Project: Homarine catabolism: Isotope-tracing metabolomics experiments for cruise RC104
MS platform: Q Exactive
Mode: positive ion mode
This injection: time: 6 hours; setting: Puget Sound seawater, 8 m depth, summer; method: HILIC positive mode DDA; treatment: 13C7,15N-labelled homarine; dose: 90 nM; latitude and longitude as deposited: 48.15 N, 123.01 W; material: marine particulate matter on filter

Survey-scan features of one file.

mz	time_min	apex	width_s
141.1133	17.65	6.5e3	51
346.9494	17.69	1.5e4	253
182.0922	17.69	1.2e4	138
276.8856	17.69	8.2e3	38
237.0006	17.77	2.2e4	336
273.2532	17.77	1.8e4	337
165.0639	17.79	1.9e4	30
327.9173	17.79	9.9e3	218
324.2164	17.79	9.6e3	38
145.9342	17.79	7.6e3	30
349.9252	17.79	6.9e3	30
181.0475	17.82	1.8e4	199
217.0073	17.82	8.1e3	31
198.0091	17.84	2.5e4	35
112.0872	17.84	6.2e3	47
94.5459	17.86	4.5e4	17
89.0601	17.86	8.0e3	151
375.1155	17.86	6.7e3	37
156.0766	17.89	3.1e4	241
215.1453	17.89	9.7e3	42
181.1625	17.89	8.9e3	30
165.0302	17.89	7.2e3	65
512.8944	17.89	6.9e3	18
198.0091	17.91	2.2e4	20
208.1694	17.91	6.7e3	30
223.0499	17.94	7.2e3	54
450.9064	17.94	6.5e3	20
150.0265	17.96	1.0e4	144
218.8945	17.98	1.8e4	10
175.9809	17.98	8.2e3	60
212.9857	18.00	3.4e4	421
226.1799	18.03	1.0e4	176
458.2226	18.03	7.8e3	39
492.3230	18.05	6.6e3	17
94.5459	18.07	3.5e4	31
94.5470	18.07	2.5e4	27
187.1075	18.07	1.1e4	136
222.0238	18.07	1.0e4	60
194.9401	18.07	8.4e3	36
269.9736	18.07	8.2e3	105
112.0873	18.07	6.4e3	48
143.0106	18.10	4.3e4	530
154.0442	18.10	4.1e4	764
219.9891	18.10	2.7e4	118
105.0426	18.10	2.1e4	51
170.0682	18.10	1.1e4	34
225.9838	18.10	7.1e3	74
240.9645	18.10	7.0e3	23
147.0076	18.10	6.8e3	11
164.0335	18.10	6.6e3	13
129.1022	18.10	6.3e3	55
320.1092	18.10	6.3e3	17
161.9986	18.12	1.4e4	250
75.0940	18.12	9.9e3	54
138.0273	18.12	7.0e3	47
244.1905	18.12	6.1e3	16
95.0188	18.15	9.1e3	132
232.1147	18.15	6.9e3	12
168.9458	18.15	6.7e3	10
258.9543	18.15	6.3e3	13
221.0073	18.15	6.2e3	10
211.9517	18.17	1.3e4	136
389.9050	18.17	1.1e4	68
246.9318	18.17	6.3e3	15
112.0507	18.19	7.9e3	102
252.1438	18.19	7.5e3	87
109.0762	18.22	9.0e3	136
214.9392	18.22	6.7e3	21
117.1387	18.24	7.8e3	92
375.1156	18.24	6.3e3	67
199.1885	18.24	6.1e3	16
193.1334	18.26	8.3e3	51
383.3990	18.29	3.7e4	374
123.0488	18.29	1.1e4	30
145.0187	18.29	6.7e3	47
218.9550	18.29	6.4e3	31
198.1275	18.29	6.3e3	57
142.1225	18.34	7.0e3	10
100.0509	18.34	6.5e3	27
123.0097	18.36	7.3e3	10
145.9341	18.36	6.6e3	35
224.9871	18.39	8.0e3	68
255.9531	18.39	7.3e3	17
271.0076	18.41	7.2e3	95
117.1023	18.41	6.5e3	16
140.0667	18.43	8.4e3	125
222.9168	18.43	7.7e3	30
223.0206	18.46	1.0e4	95
173.1283	18.48	7.1e3	18
147.1126	18.50	3.7e4	35
128.0706	18.50	1.1e4	45
492.3229	18.50	6.5e3	8
101.0793	18.50	6.4e3	27
247.1649	18.55	3.2e4	69
84.0813	18.55	2.5e4	44
165.0638	18.55	1.9e4	55
319.9362	18.55	8.5e3	34
218.9550	18.55	8.5e3	18
163.0751	18.55	7.0e3	48
138.1024	18.57	1.3e4	145
496.9167	18.57	7.6e3	132
99.0920	18.60	9.4e3	81
165.1465	18.60	6.2e3	14
94.5459	18.62	3.6e4	38
142.0479	18.62	9.9e3	95
437.9960	18.62	6.9e3	27
241.9613	18.62	6.4e3	18
130.0862	18.65	2.9e4	58
196.9750	18.65	1.3e4	128
215.1452	18.65	6.9e3	12
199.0058	18.67	3.3e4	460
211.1075	18.67	8.7e3	238
106.0528	18.67	6.6e3	38
235.9664	18.69	6.6e3	48
184.0371	18.69	6.3e3	9
198.0090	18.74	2.4e4	43
165.0302	18.74	6.7e3	30
88.0891	18.76	8.8e3	145
118.1227	18.76	8.1e3	115
144.0516	18.76	7.2e3	44
146.0809	18.76	7.1e3	15
453.8437	18.76	6.5e3	22
102.5358	18.79	8.8e3	72
73.0782	18.79	7.5e3	25
305.9354	18.81	1.0e4	45
164.0335	18.86	8.2e3	24
453.9734	18.86	6.7e3	13
178.0139	18.88	7.2e3	31
110.0602	18.88	6.6e3	13
162.1275	18.88	6.4e3	15
276.8856	18.90	7.8e3	89
197.1282	18.90	7.6e3	11
142.0479	18.90	7.1e3	17
87.0558	18.90	6.3e3	34
142.1225	18.92	8.0e3	32
145.0187	18.92	7.7e3	56
198.0090	18.95	2.6e4	15
123.0553	18.95	7.6e3	126
179.0635	18.97	6.4e3	31
95.5459	18.97	6.2e3	16
299.9428	19.00	6.3e3	23
187.1262	19.02	6.6e3	20
229.0719	19.02	6.5e3	74
285.1997	19.02	6.2e3	39
340.2670	19.04	2.6e4	458
156.9825	19.04	1.7e4	84
245.9683	19.04	9.3e3	109
290.2685	19.04	7.8e3	61
246.9318	19.04	7.2e3	20
180.9974	19.04	6.3e3	11
198.0090	19.07	2.2e4	19
196.9750	19.12	1.2e4	16
221.0166	19.12	7.5e3	137
178.1225	19.12	7.1e3	55
145.9342	19.12	6.5e3	18
263.9433	19.12	6.1e3	17
101.0349	19.14	1.0e4	115
259.9626	19.14	6.3e3	23
182.0338	19.16	7.5e3	41
273.9393	19.16	7.0e3	78
301.9515	19.16	6.7e3	27
214.9021	19.16	6.4e3	7
269.9736	19.21	9.2e3	41
142.0037	19.21	9.0e3	97
232.1145	19.21	7.5e3	22
174.9468	19.23	6.1e3	23
222.1121	19.23	6.1e3	21
147.0076	19.26	7.8e3	24
223.0499	19.26	7.5e3	50
255.9532	19.26	6.5e3	67
102.5358	19.28	1.0e4	16
150.0266	19.28	7.4e3	41
437.9958	19.28	6.4e3	31
123.0097	19.28	6.1e3	16
220.9898	19.31	1.1e4	345
124.0968	19.31	6.7e3	21
94.5462	19.33	3.7e4	44
177.0544	19.33	1.8e4	359
117.0660	19.33	8.0e3	177
153.9576	19.33	7.1e3	24
229.1988	19.35	8.6e3	189
83.0860	19.35	6.1e3	41
142.1225	19.38	6.8e3	57
138.0273	19.38	6.7e3	41
73.0780	19.38	6.5e3	24
323.9334	19.38	6.3e3	16
127.0978	19.40	1.4e4	34
130.0975	19.40	1.1e4	40
134.0963	19.40	6.5e3	24
289.9580	19.42	1.2e4	93
142.0479	19.42	7.6e3	17
145.9342	19.42	6.8e3	9
326.8834	19.45	8.8e3	85
162.1276	19.45	7.9e3	45
234.1849	19.47	9.2e3	48
117.1388	19.47	7.6e3	69
193.1333	19.50	8.3e3	32
100.0508	19.50	6.2e3	20
268.1539	19.50	6.2e3	16
156.9824	19.54	1.5e4	17
